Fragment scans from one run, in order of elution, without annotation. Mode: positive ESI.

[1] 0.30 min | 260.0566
m/z 84.087 25, 101.014 28, 119.024 30, 129.009 79, 131.024 21, 143.024 55, 147.019 100, 155.024 20, 159.018 25, 161.034 51, 173.033 26, 190.995 17, 219.039 20, 229.047 17.

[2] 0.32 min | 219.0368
m/z 101.013 66, 113.013 13, 119.023 82, 121.021 12, 129.008 80, 130.009 11, 131.006 10, 131.023 32, 137.034 19, 143.023 38, 147.018 100, 149.017 12, 161.033 29, 173.034 12.

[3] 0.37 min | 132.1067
m/z 69.077 17, 70.072 7, 71.077 3, 73.069 2, 84.047 2, 84.088 13, 85.089 2, 86.102 100, 87.034 4, 87.105 6, 112.028 3.

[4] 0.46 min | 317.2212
m/z 84.087 19, 86.102 33, 110.076 8, 123.048 17, 129.107 19, 130.092 33, 136.081 41, 137.050 100, 143.122 58, 147.117 33, 165.060 27, 182.085 18, 184.067 13, 204.139 11.

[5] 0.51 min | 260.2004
m/z 84.050 7, 84.087 60, 85.090 5, 86.102 100, 129.107 7, 130.055 18, 130.090 9, 132.106 75, 147.018 5, 147.081 6, 195.118 8, 200.133 6, 213.127 6, 229.046 11.

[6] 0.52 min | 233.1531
m/z 69.076 10, 72.087 20, 84.086 21, 84.966 17, 86.102 100, 98.980 28, 100.082 13, 102.060 12, 110.076 18, 129.107 13, 130.091 17, 143.023 11, 186.081 13, 203.058 21.

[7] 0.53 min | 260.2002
m/z 84.051 7, 84.086 95, 86.102 100, 129.009 5, 129.106 7, 130.055 22, 130.090 14, 132.106 77, 147.017 6, 147.081 7, 147.119 8, 200.130 9, 229.043 8, 243.173 7.

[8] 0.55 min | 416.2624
m/z 86.103 26, 132.106 23, 137.050 20, 147.118 15, 152.061 13, 172.086 15, 190.096 11, 275.185 19, 285.169 35, 286.163 14, 303.180 100, 304.182 43, 305.179 19, 321.190 28.

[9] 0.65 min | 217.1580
m/z 70.071 40, 72.087 100, 74.065 18, 84.087 86, 84.966 14, 86.103 13, 101.013 16, 116.076 74, 119.021 14, 129.008 21, 129.107 17, 130.092 36, 147.018 18, 147.116 16.

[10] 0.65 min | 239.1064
m/z 84.086 14, 91.060 15, 95.054 5, 119.053 25, 123.048 29, 129.107 4, 130.091 10, 136.080 100, 137.085 7, 146.065 7, 147.048 10, 162.061 6, 165.059 28, 182.086 6.

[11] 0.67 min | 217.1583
m/z 70.072 28, 72.087 100, 84.086 45, 86.102 10, 101.015 8, 110.076 6, 116.075 48, 118.091 7, 119.025 7, 129.008 9, 129.105 13, 130.091 18, 147.117 10, 193.006 7.

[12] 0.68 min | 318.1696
m/z 84.050 25, 84.087 24, 86.102 100, 102.061 27, 120.084 21, 129.106 27, 130.055 48, 130.091 41, 143.123 35, 147.081 20, 157.138 23, 187.076 26, 187.148 30, 201.090 24.

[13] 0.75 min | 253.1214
m/z 84.086 5, 110.077 9, 119.053 4, 120.085 16, 123.049 8, 129.107 3, 136.080 26, 137.051 100, 138.051 4, 139.054 2, 147.048 3, 161.076 2, 165.059 7, 193.063 3.

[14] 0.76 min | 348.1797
m/z 72.087 8, 86.102 20, 102.059 7, 120.085 100, 121.087 7, 130.055 10, 130.092 9, 136.066 18, 165.060 7, 166.091 42, 167.093 7, 173.131 9, 184.066 7, 187.149 22.

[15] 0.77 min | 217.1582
m/z 70.072 37, 72.087 100, 73.090 5, 84.087 15, 86.102 13, 110.077 2, 116.075 65, 117.079 6, 118.091 5, 125.074 4, 129.107 3, 132.105 3, 147.019 3.

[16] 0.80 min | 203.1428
m/z 70.069 5, 72.089 4, 84.050 5, 84.088 18, 86.102 100, 103.059 7, 110.077 17, 120.087 12, 132.107 23, 136.083 5, 157.140 4, 158.122 7, 162.061 7, 174.987 4.

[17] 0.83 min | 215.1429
m/z 70.071 33, 72.087 67, 73.091 3, 84.086 7, 84.965 8, 86.102 5, 110.078 3, 116.075 100, 117.082 4, 125.076 3, 129.107 3, 130.091 4, 174.987 3.

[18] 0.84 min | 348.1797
m/z 72.087 23, 86.102 32, 101.076 15, 110.077 13, 120.085 100, 129.108 10, 130.091 17, 142.128 19, 148.064 11, 166.091 39, 171.154 16, 173.133 29, 187.148 53, 203.106 11.

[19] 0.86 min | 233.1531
m/z 72.088 8, 74.067 80, 84.053 8, 84.086 26, 86.102 100, 98.981 10, 110.077 15, 116.991 9, 120.085 24, 130.090 8, 132.107 30, 142.125 15, 156.082 11, 187.149 28.

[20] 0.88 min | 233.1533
m/z 69.074 7, 74.066 78, 84.087 17, 84.964 6, 86.102 100, 87.104 7, 110.075 12, 120.086 10, 124.117 8, 130.091 9, 132.106 38, 142.128 13, 169.138 6, 187.148 16.

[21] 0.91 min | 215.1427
m/z 70.072 39, 71.075 2, 72.087 39, 84.087 6, 84.965 5, 86.103 3, 110.075 3, 116.075 100, 117.077 4, 130.091 3.

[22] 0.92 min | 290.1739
m/z 72.087 35, 74.067 10, 84.086 17, 86.102 100, 101.076 11, 110.075 12, 143.123 87, 145.101 12, 159.081 11, 171.153 20, 173.132 18, 187.148 15, 189.129 11, 206.122 12.

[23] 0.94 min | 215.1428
m/z 70.072 37, 71.075 2, 72.087 43, 84.087 7, 84.965 5, 86.104 3, 110.075 5, 116.075 100, 117.080 3, 129.107 4, 130.090 2.

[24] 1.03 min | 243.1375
m/z 70.071 10, 83.067 11, 84.051 29, 84.087 25, 86.103 39, 110.029 8, 110.077 40, 120.085 31, 127.056 100, 129.108 15, 130.091 21, 143.123 9, 156.080 8, 175.121 10.

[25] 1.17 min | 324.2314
m/z 72.086 12, 84.087 7, 100.080 7, 110.076 21, 120.085 26, 136.080 12, 137.064 58, 175.126 9, 179.074 9, 219.030 6, 236.132 100, 237.134 15, 258.136 8, 307.205 22.

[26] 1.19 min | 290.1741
m/z 72.087 10, 84.086 10, 86.102 100, 110.076 11, 120.071 9, 131.086 11, 132.086 13, 143.122 85, 144.124 9, 159.095 20, 173.132 27, 204.000 19, 215.142 9, 222.013 24.

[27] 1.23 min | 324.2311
m/z 72.086 12, 84.048 6, 84.085 8, 110.077 10, 120.086 22, 136.080 8, 137.064 68, 147.116 7, 162.060 6, 179.074 19, 236.132 100, 237.133 8, 258.139 10, 307.204 13.

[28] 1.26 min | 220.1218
m/z 70.072 13, 84.088 20, 84.964 10, 90.061 13, 95.051 9, 98.030 22, 103.059 35, 107.056 9, 110.077 10, 120.086 100, 124.081 45, 130.068 18, 142.092 12, 184.099 14.

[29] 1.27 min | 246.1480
m/z 84.051 8, 84.087 15, 86.102 100, 87.060 15, 110.075 21, 116.076 16, 120.087 13, 130.093 10, 132.107 84, 136.080 8, 143.123 34, 156.081 8, 189.129 13, 234.957 11.

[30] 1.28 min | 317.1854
m/z 70.072 14, 72.087 23, 84.050 20, 86.102 100, 116.074 14, 124.045 34, 129.108 15, 130.090 14, 141.106 14, 143.122 32, 152.038 15, 169.065 20, 215.143 54, 216.143 14.

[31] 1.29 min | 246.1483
m/z 70.071 11, 72.085 6, 84.086 16, 86.102 100, 87.061 10, 110.077 19, 116.076 10, 120.086 13, 129.107 7, 130.092 15, 132.107 69, 143.122 31, 147.119 7, 189.128 9.

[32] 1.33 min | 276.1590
m/z 86.102 31, 110.077 11, 120.085 6, 132.107 35, 136.081 13, 143.122 25, 156.079 7, 189.127 11, 198.936 9, 216.943 21, 234.955 100, 235.957 12, 236.953 11, 252.966 16.

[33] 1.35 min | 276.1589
m/z 86.102 35, 91.061 12, 110.076 12, 117.071 12, 119.055 9, 120.086 13, 132.106 30, 136.081 31, 143.123 28, 198.934 22, 216.945 20, 234.955 100, 235.955 9, 252.966 27.

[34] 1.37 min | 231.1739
m/z 70.072 14, 72.088 7, 74.066 16, 84.087 15, 86.102 100, 110.077 10, 115.058 5, 117.064 5, 130.070 8, 132.087 10, 159.097 10, 170.064 10, 200.950 5, 221.060 5.

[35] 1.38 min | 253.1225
m/z 70.071 6, 84.087 13, 110.077 7, 120.086 50, 129.105 5, 130.091 6, 136.080 8, 137.052 8, 170.062 7, 198.934 15, 216.943 20, 234.955 100, 235.955 12, 236.956 9.

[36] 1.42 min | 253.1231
m/z 84.087 9, 110.073 8, 120.085 45, 129.108 9, 130.091 8, 132.087 5, 136.080 7, 166.091 5, 170.064 6, 198.934 12, 216.945 22, 234.955 100, 235.955 6, 236.954 5.

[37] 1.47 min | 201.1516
m/z 86.103 24, 110.075 10, 125.003 6, 138.967 9, 140.963 12, 150.960 7, 156.979 8, 158.975 31, 174.990 31, 175.123 14, 175.992 7, 176.985 100, 184.975 9, 194.996 17.

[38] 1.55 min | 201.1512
m/z 115.058 22, 117.074 16, 118.070 100, 130.070 27, 132.085 28, 142.069 17, 143.077 54, 144.085 37, 146.064 71, 158.973 19, 170.062 13, 174.989 20, 176.984 62, 194.995 17.

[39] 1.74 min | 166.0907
m/z 84.965 100, 102.976 16, 103.060 48, 105.051 11, 120.086 52, 133.987 11, 142.989 8.

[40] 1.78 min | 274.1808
m/z 70.071 9, 72.087 41, 91.059 7, 110.077 10, 116.076 21, 129.107 78, 130.107 7, 136.081 7, 143.124 7, 198.935 11, 216.944 20, 234.955 100, 235.957 11, 252.966 23.

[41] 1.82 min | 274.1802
m/z 70.071 13, 72.087 25, 84.087 9, 110.074 7, 116.075 21, 118.091 10, 129.107 100, 136.080 6, 143.120 5, 198.936 15, 203.140 5, 216.947 16, 234.955 96, 252.967 19.

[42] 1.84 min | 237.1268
m/z 70.071 7, 84.086 6, 103.059 12, 107.054 14, 120.086 100, 121.069 10, 121.089 9, 130.089 11, 149.065 10, 166.090 12, 198.934 6, 216.944 15, 220.136 6, 234.956 47.

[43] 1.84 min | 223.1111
m/z 84.087 6, 103.060 11, 107.065 20, 108.073 49, 120.085 100, 130.073 5, 132.087 5, 166.088 6, 174.989 9, 176.984 10, 184.974 7, 185.087 54, 186.094 57, 221.063 7.

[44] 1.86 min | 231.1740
m/z 69.076 8, 70.072 30, 72.087 87, 74.067 7, 84.086 8, 86.102 100, 87.105 6, 110.076 9, 116.075 67, 117.079 6, 120.085 13, 155.006 5, 175.123 6, 216.938 6.

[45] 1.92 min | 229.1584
m/z 69.077 9, 70.056 3, 70.072 22, 72.087 18, 84.086 6, 86.102 83, 87.107 4, 110.077 9, 116.075 100, 117.078 6, 120.086 7, 130.067 3, 156.079 3, 175.126 4.

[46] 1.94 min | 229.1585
m/z 69.076 6, 70.071 34, 71.077 3, 72.087 14, 84.084 4, 86.102 92, 87.105 6, 103.058 4, 110.077 5, 116.075 100, 117.079 5, 120.085 5, 174.986 4, 175.123 3.

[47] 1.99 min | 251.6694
m/z 84.087 8, 86.102 6, 110.076 16, 120.086 13, 129.106 8, 130.092 4, 137.065 8, 163.046 7, 174.992 5, 198.934 17, 216.944 16, 234.955 100, 235.953 10, 236.954 10.

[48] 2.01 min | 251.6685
m/z 84.050 6, 84.087 8, 86.101 7, 110.073 10, 120.086 10, 129.108 8, 130.092 9, 137.063 6, 163.043 11, 198.936 16, 216.944 24, 234.956 100, 235.954 12, 236.952 7.

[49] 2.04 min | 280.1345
m/z 70.072 9, 91.059 10, 107.052 6, 110.076 9, 116.076 24, 119.054 17, 120.085 66, 136.080 100, 137.066 14, 137.084 10, 166.090 16, 177.107 7, 203.941 7, 236.954 11.

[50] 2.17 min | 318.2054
m/z 72.088 11, 84.050 7, 84.086 7, 101.077 7, 116.075 5, 128.112 25, 129.108 16, 132.106 8, 143.122 8, 146.064 6, 155.123 6, 173.132 100, 174.135 8, 211.090 6.

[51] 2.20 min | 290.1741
m/z 72.087 39, 74.066 15, 84.050 13, 86.102 34, 113.077 14, 129.106 11, 131.086 24, 132.106 71, 136.066 21, 143.122 100, 152.060 17, 159.080 16, 162.058 15, 189.127 23.

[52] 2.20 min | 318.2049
m/z 72.088 16, 74.066 7, 86.103 12, 101.076 13, 110.101 7, 116.075 8, 128.112 18, 132.106 7, 143.121 6, 147.118 6, 155.123 8, 173.133 100, 174.136 6, 211.010 7.

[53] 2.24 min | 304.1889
m/z 72.087 23, 74.065 32, 86.102 82, 100.081 88, 101.076 19, 110.075 18, 129.107 18, 132.107 35, 137.111 20, 145.102 100, 185.171 17, 245.133 19, 257.035 17, 263.909 16.

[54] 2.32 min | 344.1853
m/z 70.070 20, 86.103 30, 91.059 19, 110.077 40, 116.075 46, 119.054 19, 136.080 100, 156.083 19, 183.117 21, 196.064 27, 201.128 26, 231.101 39, 285.100 31, 342.204 19.

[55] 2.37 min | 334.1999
m/z 74.067 13, 84.050 17, 86.101 39, 102.060 33, 112.081 19, 130.091 100, 132.106 27, 155.086 21, 157.101 11, 173.096 25, 175.112 36, 187.147 10, 197.132 14, 233.153 12.

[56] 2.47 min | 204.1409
m/z 84.087 32, 103.059 38, 118.070 63, 120.085 100, 132.049 78, 132.087 22, 142.070 16, 143.077 36, 144.084 33, 146.065 63, 159.096 13, 160.044 21, 178.054 91, 188.074 13.

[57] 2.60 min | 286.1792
m/z 70.071 98, 86.102 39, 110.075 34, 116.075 91, 120.085 26, 127.091 100, 129.107 30, 130.090 30, 136.081 30, 155.086 28, 173.096 76, 181.054 61, 225.078 64, 229.158 36.

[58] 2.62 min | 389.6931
m/z 70.072 32, 86.101 41, 102.059 37, 110.076 45, 120.087 32, 129.108 36, 143.123 28, 159.082 48, 162.059 59, 173.096 74, 187.076 37, 230.142 100, 244.168 31, 307.167 30.

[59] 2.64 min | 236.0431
m/z 110.076 6, 116.054 11, 120.086 8, 134.065 12, 144.049 20, 148.045 6, 162.059 100, 163.062 6, 174.026 6, 192.038 8, 202.021 7, 210.047 11, 220.032 11, 228.057 8.

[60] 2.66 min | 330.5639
m/z 162.059 100, 163.063 10, 202.022 8, 208.064 5, 210.048 8, 220.032 9, 228.058 5, 238.042 13, 246.011 7, 254.037 6, 256.053 11, 264.021 17, 282.032 35, 300.043 5.

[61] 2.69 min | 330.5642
m/z 144.049 5, 162.060 100, 163.063 10, 190.054 5, 202.022 7, 210.048 7, 220.032 9, 228.058 5, 238.043 13, 246.011 7, 254.037 6, 256.053 13, 264.022 17, 282.032 36.

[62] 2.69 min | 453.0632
m/z 110.076 12, 120.085 11, 162.060 31, 208.064 10, 209.144 22, 237.139 9, 238.044 9, 246.014 21, 256.053 15, 264.022 42, 282.032 100, 283.035 14, 300.043 15, 453.063 11.

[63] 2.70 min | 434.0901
m/z 162.060 61, 163.063 7, 190.054 11, 208.065 14, 229.159 4, 230.046 100, 231.049 5, 238.043 3, 246.011 6, 256.053 4, 264.022 15, 282.032 32, 283.035 4, 300.042 5.

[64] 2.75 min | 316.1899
m/z 70.072 26, 84.087 9, 86.102 69, 110.076 13, 116.076 53, 120.085 12, 128.112 10, 129.106 11, 130.091 11, 136.082 9, 157.101 9, 162.059 11, 173.133 100, 215.143 13.

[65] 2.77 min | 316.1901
m/z 70.072 27, 84.088 10, 86.102 84, 110.076 15, 116.075 55, 128.112 9, 129.108 9, 130.092 12, 147.117 11, 162.060 13, 173.133 100, 175.124 8, 199.184 8, 215.142 10.

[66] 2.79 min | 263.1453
m/z 84.086 9, 86.102 15, 91.060 20, 103.059 13, 104.058 17, 110.076 17, 116.075 8, 120.086 100, 136.080 11, 141.107 9, 145.033 11, 170.063 10, 175.091 8, 177.058 9.

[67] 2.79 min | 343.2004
m/z 70.073 33, 84.087 15, 86.102 89, 110.076 18, 116.075 52, 129.107 16, 138.096 22, 141.107 43, 155.122 85, 162.060 14, 183.116 54, 200.143 100, 229.158 25, 300.014 12.

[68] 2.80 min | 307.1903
m/z 70.072 35, 84.087 36, 86.102 86, 107.055 36, 110.077 59, 120.085 33, 130.091 31, 146.065 39, 156.081 39, 162.061 30, 175.124 89, 188.075 48, 206.121 58, 272.174 100.

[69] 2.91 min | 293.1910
m/z 70.072 32, 84.087 43, 86.101 61, 91.060 15, 110.076 28, 116.076 18, 119.054 16, 120.084 14, 129.107 44, 136.079 100, 162.046 32, 175.123 31, 229.159 14, 288.205 18.

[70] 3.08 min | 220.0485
m/z 107.055 9, 118.070 14, 120.086 7, 128.054 41, 129.058 5, 130.070 6, 132.049 7, 146.065 100, 147.070 9, 162.059 9, 174.027 5, 184.013 15, 186.026 6, 202.022 31.

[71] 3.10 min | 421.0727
m/z 86.102 35, 110.076 19, 120.086 41, 129.108 19, 136.080 50, 146.066 27, 173.133 26, 201.127 22, 230.017 19, 248.027 55, 266.036 100, 276.199 51, 321.219 27, 339.230 50.

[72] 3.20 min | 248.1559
m/z 84.087 14, 91.060 8, 103.059 7, 107.054 12, 112.117 24, 113.076 13, 119.054 8, 120.062 9, 131.054 11, 155.123 62, 182.077 8, 210.071 15, 225.095 100, 226.098 14.

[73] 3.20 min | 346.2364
m/z 74.067 5, 84.087 7, 86.102 29, 101.076 11, 110.077 11, 120.086 7, 130.091 5, 142.128 18, 143.124 8, 156.082 6, 169.138 4, 187.148 100, 188.151 6, 215.143 5.

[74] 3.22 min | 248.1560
m/z 84.087 15, 91.060 9, 103.059 8, 107.054 12, 112.117 21, 113.076 13, 119.054 8, 120.062 11, 131.054 12, 155.123 62, 182.077 7, 210.072 17, 225.095 100, 226.098 13.

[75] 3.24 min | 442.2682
m/z 70.071 6, 86.102 21, 116.076 13, 120.085 9, 141.107 13, 155.086 7, 155.122 16, 183.117 12, 186.128 15, 200.144 100, 201.147 12, 215.143 21, 228.138 32, 229.158 18.

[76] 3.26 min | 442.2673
m/z 70.072 8, 86.102 28, 116.075 15, 120.085 13, 141.107 15, 155.123 16, 183.118 15, 186.128 15, 200.143 100, 201.146 13, 215.143 22, 228.138 34, 229.158 20, 243.137 9.

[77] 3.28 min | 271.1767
m/z 84.086 17, 107.054 100, 112.117 35, 113.076 10, 121.070 7, 129.143 7, 135.048 17, 150.072 50, 151.077 10, 155.122 53, 163.079 14, 165.095 21, 191.074 40, 206.120 9.

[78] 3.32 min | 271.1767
m/z 84.086 28, 107.054 100, 110.075 11, 112.116 36, 113.075 11, 120.086 9, 135.049 10, 150.072 51, 151.079 11, 155.123 46, 163.080 15, 165.095 18, 191.074 47, 206.120 9.

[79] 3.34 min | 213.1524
m/z 77.045 5, 79.060 15, 83.055 4, 91.060 10, 93.075 31, 95.055 6, 105.050 8, 105.075 12, 107.091 21, 125.063 4, 133.106 13, 135.122 100, 136.125 6, 149.138 6.

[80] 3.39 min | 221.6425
m/z 72.087 3, 92.055 2, 100.081 3, 107.054 96, 108.058 6, 116.054 9, 121.069 5, 134.064 15, 144.049 20, 148.043 6, 149.064 2, 162.059 100, 163.063 9, 206.121 22.

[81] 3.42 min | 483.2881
m/z 70.072 51, 86.102 79, 120.085 50, 136.081 100, 147.118 55, 169.138 50, 185.096 89, 187.149 66, 197.132 63, 213.090 60, 246.185 59, 294.184 55, 296.127 74, 481.261 88.

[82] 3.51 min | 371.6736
m/z 70.071 24, 86.102 88, 110.076 95, 116.076 21, 120.086 100, 130.068 19, 132.106 19, 136.080 20, 143.122 27, 153.071 34, 157.139 34, 215.143 22, 217.138 68, 245.131 30.

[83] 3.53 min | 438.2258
m/z 86.066 15, 86.102 22, 107.054 10, 120.085 14, 132.070 56, 147.049 80, 201.058 16, 203.122 9, 204.106 40, 205.137 14, 206.121 100, 245.153 22, 277.195 32, 294.222 34.

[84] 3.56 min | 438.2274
m/z 86.102 16, 120.086 17, 132.070 17, 147.049 86, 201.059 45, 204.106 43, 206.122 100, 229.159 14, 256.063 25, 277.193 29, 292.205 19, 294.221 30, 323.093 39, 422.162 17.

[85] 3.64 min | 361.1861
m/z 84.086 3, 86.102 13, 87.105 3, 110.076 7, 120.086 9, 130.073 3, 130.091 3, 137.062 3, 159.095 3, 183.117 3, 201.127 3, 289.165 100, 290.169 11, 361.187 67.

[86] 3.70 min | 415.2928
m/z 70.070 22, 86.103 73, 110.077 26, 120.086 100, 130.068 20, 143.124 22, 157.138 20, 159.096 49, 183.154 56, 188.075 30, 221.132 76, 228.050 27, 272.181 22, 413.253 86.

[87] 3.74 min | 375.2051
m/z 70.072 15, 86.103 36, 120.086 75, 130.070 23, 132.086 95, 159.096 100, 170.064 45, 171.096 21, 185.169 16, 187.090 58, 216.117 55, 217.138 17, 229.158 22, 263.141 15.

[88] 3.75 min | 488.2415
m/z 86.102 10, 108.049 10, 120.086 16, 122.065 12, 126.059 11, 138.059 19, 159.096 5, 166.054 100, 167.057 10, 170.122 8, 200.142 9, 263.143 5, 295.168 14, 488.242 23.

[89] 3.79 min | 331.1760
m/z 86.103 4, 120.087 4, 137.100 6, 145.106 4, 211.153 5, 241.202 6, 251.184 8, 259.155 100, 259.210 6, 260.158 12, 269.195 15, 273.169 4, 287.203 9, 331.176 99.

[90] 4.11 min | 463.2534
m/z 86.101 5, 110.076 12, 120.085 9, 133.037 3, 147.120 3, 150.063 4, 156.081 7, 192.104 8, 333.188 3, 344.177 7, 391.232 96, 392.236 19, 393.234 3, 463.251 100.

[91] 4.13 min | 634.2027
m/z 500.218 2, 518.229 3, 522.247 3, 534.221 16, 535.225 5, 536.237 100, 537.240 30, 538.237 8, 552.230 2, 554.246 8, 555.250 3.

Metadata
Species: Mus musculus
Mass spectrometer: impact
Extract: 50% methanol
Material: feces
Treatment: uninfected control
Health: healthy
Time: day 17 post-infection
Latitude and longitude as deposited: 32.84 N, 117.26 W
Method: LC-MS C18 positive ESI, maXis Impact
Infection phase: post
